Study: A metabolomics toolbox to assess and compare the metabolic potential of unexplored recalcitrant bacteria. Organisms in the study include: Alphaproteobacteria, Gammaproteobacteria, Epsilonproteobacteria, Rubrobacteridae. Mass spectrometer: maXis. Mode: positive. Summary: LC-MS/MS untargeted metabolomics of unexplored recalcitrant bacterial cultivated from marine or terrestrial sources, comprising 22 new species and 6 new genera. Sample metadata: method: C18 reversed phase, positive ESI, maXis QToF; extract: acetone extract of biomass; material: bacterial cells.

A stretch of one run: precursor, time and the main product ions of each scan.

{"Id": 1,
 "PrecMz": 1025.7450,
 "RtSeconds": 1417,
 "peak_mz": [1025.7472,1023.7337,59.0603],
 "RelativeIntensity": [100.0,10.0,3.6]}

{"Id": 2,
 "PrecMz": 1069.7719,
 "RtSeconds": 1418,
 "peak_mz": [1069.7722,1067.7596,771.5236],
 "RelativeIntensity": [100.0,8.5,2.4]}

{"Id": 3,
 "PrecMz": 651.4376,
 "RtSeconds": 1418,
 "peak_mz": [651.4376,649.4603,227.2015,309.2805,579.3590],
 "RelativeIntensity": [100.0,6.5,3.3,2.2,1.0]}

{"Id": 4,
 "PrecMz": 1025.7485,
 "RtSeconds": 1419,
 "peak_mz": [1025.7471,1023.7316,59.0600],
 "RelativeIntensity": [100.0,11.8,2.0]}

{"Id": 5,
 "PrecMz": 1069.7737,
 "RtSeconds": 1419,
 "peak_mz": [1069.7731,1067.7590,787.5165,771.5225],
 "RelativeIntensity": [100.0,10.0,2.3,1.9]}

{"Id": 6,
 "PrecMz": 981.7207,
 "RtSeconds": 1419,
 "peak_mz": [981.7215,979.7032,73.0468,281.0517,221.0847,355.0710,147.0658,207.0328,299.0640,429.0902,149.0444,295.1040,430.0915,282.0523,225.0449,341.0180],
 "RelativeIntensity": [100.0,11.7,8.2,8.2,6.7,4.8,3.9,2.7,2.7,2.6,2.3,2.3,2.3,2.1,1.7,1.6]}

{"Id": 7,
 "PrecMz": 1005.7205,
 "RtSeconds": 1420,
 "peak_mz": [1005.7205,1004.2032,1003.2033],
 "RelativeIntensity": [100.0,1.5,1.2]}

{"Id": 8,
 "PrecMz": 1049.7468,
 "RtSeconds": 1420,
 "peak_mz": [1049.7463],
 "RelativeIntensity": [100.0]}

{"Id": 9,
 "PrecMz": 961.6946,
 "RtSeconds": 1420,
 "peak_mz": [961.6954],
 "RelativeIntensity": [100.0]}

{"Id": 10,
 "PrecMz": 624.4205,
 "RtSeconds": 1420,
 "peak_mz": [624.4213,622.0286],
 "RelativeIntensity": [100.0,4.4]}

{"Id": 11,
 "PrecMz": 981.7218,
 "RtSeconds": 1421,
 "peak_mz": [981.7198,73.0467,979.7029,281.0518,221.0851,147.0653,355.0702,207.0319,299.0617,429.0887,282.0514,415.0368,149.0455,295.1040],
 "RelativeIntensity": [100.0,15.3,13.5,13.2,8.4,7.0,6.9,5.1,4.5,4.0,3.4,2.9,2.6,2.4]}

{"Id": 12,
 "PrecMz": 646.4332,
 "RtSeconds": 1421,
 "peak_mz": [646.4330,227.2010,309.2797,612.4192],
 "RelativeIntensity": [100.0,3.2,1.9,1.6]}

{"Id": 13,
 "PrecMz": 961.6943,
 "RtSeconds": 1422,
 "peak_mz": [961.6929],
 "RelativeIntensity": [100.0]}

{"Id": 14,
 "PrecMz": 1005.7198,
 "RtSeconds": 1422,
 "peak_mz": [1005.7192,1004.2063,1003.2068],
 "RelativeIntensity": [100.0,1.7,1.6]}

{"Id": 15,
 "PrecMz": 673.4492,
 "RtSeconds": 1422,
 "peak_mz": [673.4485,227.1996,593.3732,309.2791,593.8773,601.8762,601.3737],
 "RelativeIntensity": [100.0,3.7,2.7,2.6,2.6,2.4,2.0]}

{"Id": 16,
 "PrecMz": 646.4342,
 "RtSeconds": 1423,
 "peak_mz": [646.4344,612.4225,612.9208,309.2795,227.2019,307.2638],
 "RelativeIntensity": [100.0,2.2,1.9,1.8,1.5,1.4]}

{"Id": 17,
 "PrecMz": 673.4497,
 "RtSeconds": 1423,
 "peak_mz": [673.4490,601.3741,309.2794,227.2015,593.3782,593.8770,265.9620],
 "RelativeIntensity": [100.0,3.4,3.1,2.7,2.2,2.1,1.9]}

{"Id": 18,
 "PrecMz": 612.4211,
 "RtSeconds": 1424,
 "peak_mz": [612.4204,610.4330,610.8945,610.3975],
 "RelativeIntensity": [100.0,3.5,2.4,2.2]}

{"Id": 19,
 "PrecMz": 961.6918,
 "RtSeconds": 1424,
 "peak_mz": [961.6948],
 "RelativeIntensity": [100.0]}

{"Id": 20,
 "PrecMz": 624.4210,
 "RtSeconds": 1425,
 "peak_mz": [624.4214,622.0302,621.9292,622.4249,608.4650],
 "RelativeIntensity": [100.0,2.6,1.6,1.5,1.2]}

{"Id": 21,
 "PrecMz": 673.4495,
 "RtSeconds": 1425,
 "peak_mz": [673.4503,227.2007,309.2784,601.3770,265.9633],
 "RelativeIntensity": [100.0,2.9,2.5,2.2,2.1]}

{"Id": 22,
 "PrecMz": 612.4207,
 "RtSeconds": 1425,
 "peak_mz": [612.4210,610.4354,610.3985,610.8988],
 "RelativeIntensity": [100.0,6.0,5.2,2.5]}

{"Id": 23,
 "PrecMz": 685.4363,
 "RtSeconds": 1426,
 "peak_mz": [685.4364],
 "RelativeIntensity": [100.0]}

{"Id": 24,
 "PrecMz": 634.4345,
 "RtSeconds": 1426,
 "peak_mz": [634.4351,226.9525,90.9772,602.4082,632.4483,362.9263],
 "RelativeIntensity": [100.0,7.4,4.1,2.5,2.1,1.3]}

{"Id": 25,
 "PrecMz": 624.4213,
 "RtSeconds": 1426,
 "peak_mz": [624.4218,622.4285,621.9288,622.0305,608.4706],
 "RelativeIntensity": [100.0,2.0,1.8,1.1,0.8]}

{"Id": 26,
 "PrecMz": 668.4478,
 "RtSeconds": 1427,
 "peak_mz": [668.4481,634.4356,634.9359,227.2014,307.2632,309.2794,602.4083,635.4384,602.9103,666.4651],
 "RelativeIntensity": [100.0,5.4,4.4,3.0,2.6,2.2,1.8,1.7,1.5,1.3]}

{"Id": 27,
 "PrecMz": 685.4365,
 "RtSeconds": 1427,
 "peak_mz": [685.4365],
 "RelativeIntensity": [100.0]}

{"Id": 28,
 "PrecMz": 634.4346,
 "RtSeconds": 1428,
 "peak_mz": [634.4349,226.9519,90.9769,362.9281,632.4502,602.4107,602.9105],
 "RelativeIntensity": [100.0,7.6,4.1,2.3,1.6,1.5,1.3]}

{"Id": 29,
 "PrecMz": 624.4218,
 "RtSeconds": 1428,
 "peak_mz": [624.4218,621.9300,622.0284,374.2345],
 "RelativeIntensity": [100.0,2.2,1.3,0.7]}

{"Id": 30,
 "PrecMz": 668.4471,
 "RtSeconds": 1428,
 "peak_mz": [668.4479,634.4345,634.9354,227.2008,635.4385,307.2640,309.2799],
 "RelativeIntensity": [100.0,6.0,3.9,1.8,1.8,1.8,1.7]}

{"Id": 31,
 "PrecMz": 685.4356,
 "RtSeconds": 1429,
 "peak_mz": [685.4360],
 "RelativeIntensity": [100.0]}

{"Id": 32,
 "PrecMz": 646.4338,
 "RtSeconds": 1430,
 "peak_mz": [646.4346,643.9429,644.4430,309.2785],
 "RelativeIntensity": [100.0,2.3,1.3,0.8]}

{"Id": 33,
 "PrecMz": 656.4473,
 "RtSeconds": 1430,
 "peak_mz": [656.4473,624.4218,624.9240,654.4598,625.4217,309.2779,308.2602,654.9321],
 "RelativeIntensity": [100.0,4.0,2.5,2.2,1.2,1.0,1.0,0.9]}

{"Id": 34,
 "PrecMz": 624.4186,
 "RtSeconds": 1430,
 "peak_mz": [624.4213,622.0286,621.9302,374.2359],
 "RelativeIntensity": [100.0,1.6,1.4,0.8]}

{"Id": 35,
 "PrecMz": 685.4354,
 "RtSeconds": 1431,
 "peak_mz": [685.4355,307.2639],
 "RelativeIntensity": [100.0,0.6]}

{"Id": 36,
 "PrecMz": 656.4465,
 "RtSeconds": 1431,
 "peak_mz": [656.4471,624.4215,624.9225,654.9284,654.4566,625.4241,309.2780],
 "RelativeIntensity": [100.0,2.1,1.5,1.2,1.0,0.9,0.8]}

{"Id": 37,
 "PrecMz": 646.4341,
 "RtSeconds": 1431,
 "peak_mz": [646.4336,643.9405,644.4422,309.2767],
 "RelativeIntensity": [100.0,2.4,1.6,1.0]}

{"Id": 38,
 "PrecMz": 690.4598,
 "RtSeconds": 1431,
 "peak_mz": [690.4604,656.4471,656.9487,688.4457,648.4617,657.4526,307.2634,649.4656,624.4202,624.9233,309.2816],
 "RelativeIntensity": [100.0,12.3,8.7,4.5,4.3,4.2,2.9,2.1,2.1,1.9,1.9]}

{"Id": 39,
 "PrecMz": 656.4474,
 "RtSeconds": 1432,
 "peak_mz": [656.4466,624.4207,624.9227,654.4603,654.9255,654.4305],
 "RelativeIntensity": [100.0,3.0,1.5,1.5,1.2,1.1]}

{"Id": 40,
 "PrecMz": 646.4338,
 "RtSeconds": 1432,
 "peak_mz": [646.4338,643.9391,644.4402,309.2800],
 "RelativeIntensity": [100.0,2.2,1.4,0.9]}
